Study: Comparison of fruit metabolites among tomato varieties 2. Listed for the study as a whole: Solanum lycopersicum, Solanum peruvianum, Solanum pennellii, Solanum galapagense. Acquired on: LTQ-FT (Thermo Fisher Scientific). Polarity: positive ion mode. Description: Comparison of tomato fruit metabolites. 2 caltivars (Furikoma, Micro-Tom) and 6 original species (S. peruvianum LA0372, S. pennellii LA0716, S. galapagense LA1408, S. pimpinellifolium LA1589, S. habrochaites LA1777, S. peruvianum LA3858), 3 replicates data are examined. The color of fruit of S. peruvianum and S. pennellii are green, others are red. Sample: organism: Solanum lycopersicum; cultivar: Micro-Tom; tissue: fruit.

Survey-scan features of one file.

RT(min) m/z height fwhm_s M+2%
38.27 381.036 2.0e4 9 -
38.27 810.385 1.1e4 20 -
38.27 359.743 8.2e3 19 -
38.27 378.020 5.7e3 59 -
38.30 235.183 4.0e4 7 -
38.30 266.233 3.2e4 29 -
38.30 1118.687 5.7e3 34 -
38.30 311.995 5.5e3 35 -
38.33 782.552 6.5e4 111 -
38.33 812.550 5.4e3 19 -
38.37 782.588 3.5e4 11 -
38.37 772.553 5.6e3 15 -
38.43 381.036 1.8e4 11 -
38.43 782.621 6.6e3 35 -
38.46 236.184 6.0e4 31 -
38.46 539.623 1.1e4 37 -
38.46 410.763 7.6e3 20 -
38.49 783.591 1.5e4 35 -
38.49 1253.543 8.6e3 22 -
38.49 811.388 5.1e3 15 -
38.52 541.618 1.1e4 74 -
38.52 376.051 5.2e3 28 -
38.55 379.040 5.4e4 13 -
38.55 779.546 4.4e4 185 -
38.55 235.178 3.5e4 11 -
38.55 688.421 1.3e4 20 -
38.55 545.945 8.8e3 33 -
38.55 469.348 8.2e3 55 -
38.55 143.118 7.7e3 24 -
38.55 783.507 4.9e3 15 -
38.58 142.098 1.9e4 32 -
38.58 1125.691 1.0e4 74 -
38.58 812.621 9.0e3 41 -
38.58 377.046 5.6e3 9 -
38.58 376.022 4.6e3 17 -
38.61 309.998 1.9e4 72 -
38.61 382.030 1.4e4 43 -
38.61 779.526 7.5e3 72 -
38.65 540.940 1.8e4 37 -
38.65 782.602 1.5e4 325 -
38.65 611.276 6.5e3 16 -
38.65 609.319 5.2e3 14 -
38.67 308.001 1.7e4 74 -
38.70 142.098 1.7e4 26 -
38.73 876.529 7.1e3 12 -
38.79 266.233 2.3e4 5 -
38.79 812.423 1.0e4 35 -
38.81 1128.620 1.7e4 10 -
38.81 1039.680 1.4e4 8 -
38.81 610.215 7.6e3 35 -
38.84 378.039 4.0e4 89 -
38.84 249.206 2.9e4 27 -
38.84 520.355 2.7e4 13 -
38.84 381.036 2.1e4 29 -
38.84 239.212 1.2e4 22 -
38.84 810.383 1.2e4 50 -
38.84 787.590 9.8e3 10 -
38.87 520.363 7.4e3 11 -
38.87 778.559 5.3e3 11 -
38.89 198.185 7.5e3 16 -
38.95 810.887 1.0e4 33 -
38.95 1141.665 9.1e3 49 -
38.98 698.487 7.9e3 35 -
38.98 215.851 6.6e3 14 -
38.98 541.273 4.5e3 15 -
39.04 810.603 6.3e3 27 -
39.07 812.548 1.0e4 21 -
39.07 593.514 5.2e3 15 -
39.10 142.098 1.7e4 25 -
39.10 783.591 1.7e4 63 -
39.10 539.621 1.1e4 32 -
39.10 545.945 1.0e4 19 -
39.10 376.050 6.1e3 42 -
39.10 810.952 5.7e3 45 -
39.10 377.033 5.6e3 33 -
39.13 798.569 1.0e4 15 -
39.13 359.745 1.0e4 30 -
39.13 269.808 7.1e3 15 -
39.17 249.206 2.6e4 26 -
39.17 382.030 1.4e4 26 -
39.17 1120.737 1.0e4 54 -
39.17 611.277 7.2e3 26 -
39.17 760.604 6.8e3 25 -
39.20 269.812 8.3e3 20 -
39.20 207.159 6.0e3 39 -
39.23 359.750 8.7e3 19 -
39.29 266.233 3.1e4 34 -
39.29 224.186 9.8e3 17 -
39.32 540.604 1.7e4 117 -
39.32 539.613 9.5e3 19 -
39.35 540.622 9.5e3 10 -
39.35 796.554 5.7e3 9 -
39.35 752.524 5.6e3 17 -
39.38 269.813 7.6e3 13 -
39.38 810.452 7.5e3 41 -
39.38 236.178 3.9e3 18 -
39.41 379.039 6.7e4 78 28
39.41 266.233 2.6e4 13 -
39.41 917.622 1.1e4 22 -
39.48 609.312 7.9e3 77 -
39.51 798.569 8.6e3 21 -
39.51 376.023 4.4e3 17 -
39.54 786.587 1.8e4 12 -
39.54 377.046 7.5e3 30 -
39.54 378.015 4.2e3 14 -
39.57 761.573 7.9e3 57 -
39.57 378.020 6.4e3 22 -
39.60 1123.643 8.8e3 55 -
39.60 143.118 8.5e3 70 -
39.63 522.284 1.6e4 14 -
39.63 377.038 1.3e4 75 -
39.63 810.437 1.1e4 33 -
39.63 812.548 9.6e3 19 -
39.65 520.333 6.4e4 13 -
39.65 610.304 9.8e3 32 -
39.68 379.039 6.8e4 46 -
39.68 734.573 7.4e3 14 -
39.71 783.556 3.1e4 498 -
39.71 308.001 1.8e4 48 -
39.71 540.959 4.9e3 10 -
39.73 235.183 4.5e4 9 -
39.73 249.206 2.6e4 26 -
39.73 760.517 6.2e3 24 -
39.76 338.342 1.8e4 21 -
39.76 382.030 1.4e4 39 -
39.76 611.277 8.1e3 43 -
39.76 1101.664 7.5e3 27 -
39.76 1118.686 6.4e3 61 -
39.76 1253.538 5.4e3 17 -
39.79 309.998 1.7e4 26 -
39.79 810.452 6.6e3 14 -
39.82 381.036 1.9e4 27 -
39.82 376.050 5.4e3 16 -
39.82 1124.646 4.9e3 23 -
39.85 786.567 6.9e3 27 -
39.88 142.097 1.6e4 16 -
39.88 545.946 9.6e3 25 -
39.88 541.275 6.5e3 10 -
39.91 1140.623 4.5e3 21 -
39.94 454.304 1.1e4 9 -
39.97 454.288 5.1e4 12 -
39.97 810.939 9.0e3 48 -
40.00 253.086 9.0e3 34 -
40.00 811.386 7.9e3 14 -
40.00 609.312 6.6e3 23 -
40.03 540.604 1.6e4 25 -
40.03 142.098 1.6e4 36 -
40.03 311.222 1.2e4 7 -
40.03 758.573 1.1e4 45 -
40.03 714.510 9.6e3 26 -
40.03 327.272 6.4e3 11 -
40.06 198.186 1.2e4 29 -
40.06 1141.667 7.1e3 11 -
40.06 782.621 5.0e3 13 -
40.09 782.589 3.1e4 18 -
40.09 610.215 7.2e3 48 -
40.09 796.556 4.4e3 20 -
40.12 783.607 8.7e3 37 -
40.12 378.019 7.2e3 26 -
40.15 359.747 1.1e4 31 -
40.15 215.849 8.4e3 20 -
40.15 269.813 8.3e3 19 -
40.18 269.808 7.7e3 13 -
40.22 309.998 1.6e4 19 -
40.22 1123.645 9.1e3 19 -
40.25 539.613 9.5e3 17 -
40.28 142.098 1.7e4 28 -
40.28 382.030 1.7e4 27 -
40.28 752.525 8.7e3 26 -
40.28 375.891 4.7e3 13 -
40.31 236.184 6.5e4 29 -
40.31 266.233 3.1e4 40 -
40.31 381.036 2.1e4 20 -
40.31 540.604 1.9e4 108 -
40.34 249.206 2.8e4 48 -
40.34 593.516 1.2e4 25 -
40.34 810.381 1.1e4 34 -
40.34 541.275 1.1e4 9 -
40.34 734.575 1.1e4 31 -
40.34 787.590 1.0e4 16 -
40.37 760.570 1.7e4 131 -
40.37 1125.691 1.2e4 87 -
40.37 236.178 5.6e3 19 -
40.40 755.571 1.5e4 96 -
40.40 339.346 1.3e4 14 -
40.40 917.624 1.1e4 90 -
40.46 345.283 9.1e3 36 -
40.46 380.043 7.1e3 40 -
40.46 810.450 4.5e3 16 -
40.49 782.552 6.2e4 126 -
40.49 382.030 1.5e4 21 -
40.51 610.304 5.3e3 26 -
40.54 410.762 6.9e3 14 -
40.54 376.168 4.9e3 19 -
40.57 782.588 3.2e4 26 -
40.57 309.998 1.7e4 16 -
40.57 609.311 8.0e3 17 -
40.57 376.023 6.2e3 55 -
40.60 339.346 1.8e4 14 -
40.60 470.358 1.5e4 85 -
